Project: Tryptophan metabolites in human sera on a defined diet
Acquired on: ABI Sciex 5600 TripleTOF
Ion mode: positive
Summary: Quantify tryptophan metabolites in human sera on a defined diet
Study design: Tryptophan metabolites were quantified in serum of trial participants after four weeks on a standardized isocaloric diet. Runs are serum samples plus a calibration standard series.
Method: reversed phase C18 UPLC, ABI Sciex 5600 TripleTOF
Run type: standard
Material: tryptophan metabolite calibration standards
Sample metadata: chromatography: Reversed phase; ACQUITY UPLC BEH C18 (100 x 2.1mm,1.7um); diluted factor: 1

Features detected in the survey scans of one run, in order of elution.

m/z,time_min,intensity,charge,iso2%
145.049,11.50,5.3e1,-,-
241.208,11.50,4.6e1,-,-
223.089,11.54,1.0e2,-,-
150.041,11.54,5.4e1,-,-
143.049,11.54,5.2e1,-,-
85.948,11.58,1.8e2,-,-
217.182,11.58,9.3e1,-,-
72.086,11.58,8.2e1,-,-
246.892,11.58,7.1e1,-,-
210.115,11.62,2.1e2,-,-
79.005,11.62,1.0e2,-,-
115.086,11.62,5.6e1,-,-
171.119,11.65,2.2e2,-,-
209.104,11.65,2.1e2,-,-
273.200,11.65,2.0e2,-,-
197.107,11.65,2.0e2,-,-
101.973,11.65,2.0e2,-,-
116.980,11.65,1.9e2,-,-
291.191,11.65,1.9e2,-,-
186.006,11.65,1.9e2,-,-
132.078,11.65,1.8e2,-,-
84.051,11.65,1.8e2,-,-
219.922,11.65,1.5e2,-,-
108.971,11.65,1.4e2,-,-
109.075,11.65,1.4e2,-,-
355.155,11.65,1.4e2,-,-
144.080,11.65,1.4e2,-,-
185.111,11.65,1.4e2,-,-
118.948,11.65,1.4e2,-,-
102.100,11.65,1.2e2,-,-
217.886,11.65,1.2e2,-,-
195.140,11.65,1.2e2,-,-
203.076,11.65,1.2e2,-,-
131.964,11.65,1.2e2,-,-
138.140,11.65,1.1e2,-,-
172.011,11.65,1.1e2,-,-
93.077,11.65,1.1e2,-,-
209.141,11.65,1.1e2,-,-
153.142,11.65,1.0e2,-,-
249.143,11.65,1.0e2,-,-
211.118,11.65,1.0e2,-,-
184.980,11.65,1.0e2,-,-
132.016,11.65,9.0e1,-,-
226.119,11.65,6.2e1,-,-
177.075,11.65,5.9e1,-,-
217.028,11.65,5.1e1,-,-
243.913,11.69,1.8e2,-,-
268.137,11.69,1.0e2,-,-
270.312,11.69,9.7e1,-,-
144.998,11.69,8.5e1,-,-
171.082,11.69,5.2e1,-,-
220.139,11.73,2.2e2,-,-
137.979,11.73,1.9e2,-,-
125.998,11.73,1.9e2,-,-
116.981,11.73,1.7e2,-,-
165.109,11.73,1.6e2,-,-
144.011,11.73,9.9e1,-,-
111.126,11.73,8.7e1,-,-
105.080,11.73,6.3e1,-,-
266.185,11.77,1.9e2,-,-
225.984,11.77,1.5e2,-,-
234.010,11.77,1.4e2,-,-
331.250,11.77,1.1e2,-,-
137.075,11.77,8.5e1,-,-
169.141,11.77,6.2e1,-,-
252.132,11.77,5.6e1,-,-
307.186,11.81,1.4e2,-,-
110.019,11.81,1.4e2,-,-
349.229,11.81,1.2e2,-,-
185.005,11.81,1.1e2,-,-
124.052,11.81,9.5e1,-,-
271.147,11.81,9.4e1,-,-
186.242,11.81,7.8e1,-,-
293.208,11.81,6.7e1,-,-
225.285,11.81,6.7e1,-,-
133.114,11.81,6.2e1,-,-
279.128,11.85,2.2e2,-,-
70.996,11.85,2.1e2,-,-
230.088,11.85,1.8e2,-,-
198.055,11.85,1.5e2,-,-
311.186,11.85,1.2e2,-,-
301.180,11.85,1.1e2,-,-
127.973,11.85,1.1e2,-,-
167.054,11.85,7.6e1,-,-
95.093,11.88,1.0e2,-,-
115.086,11.88,7.2e1,-,-
81.944,11.88,6.2e1,-,-
193.105,11.92,1.3e2,-,-
267.190,11.92,1.2e2,-,-
371.149,11.92,1.2e2,-,-
74.065,11.92,9.0e1,-,-
101.068,11.92,8.2e1,-,-
88.119,11.92,8.2e1,-,-
174.099,11.92,7.9e1,-,-
239.264,11.92,6.7e1,-,-
158.135,11.92,6.7e1,-,-
142.100,11.92,5.7e1,-,-
56.015,11.92,5.6e1,-,-
96.052,11.92,4.0e1,-,-
129.983,11.96,2.1e2,-,-
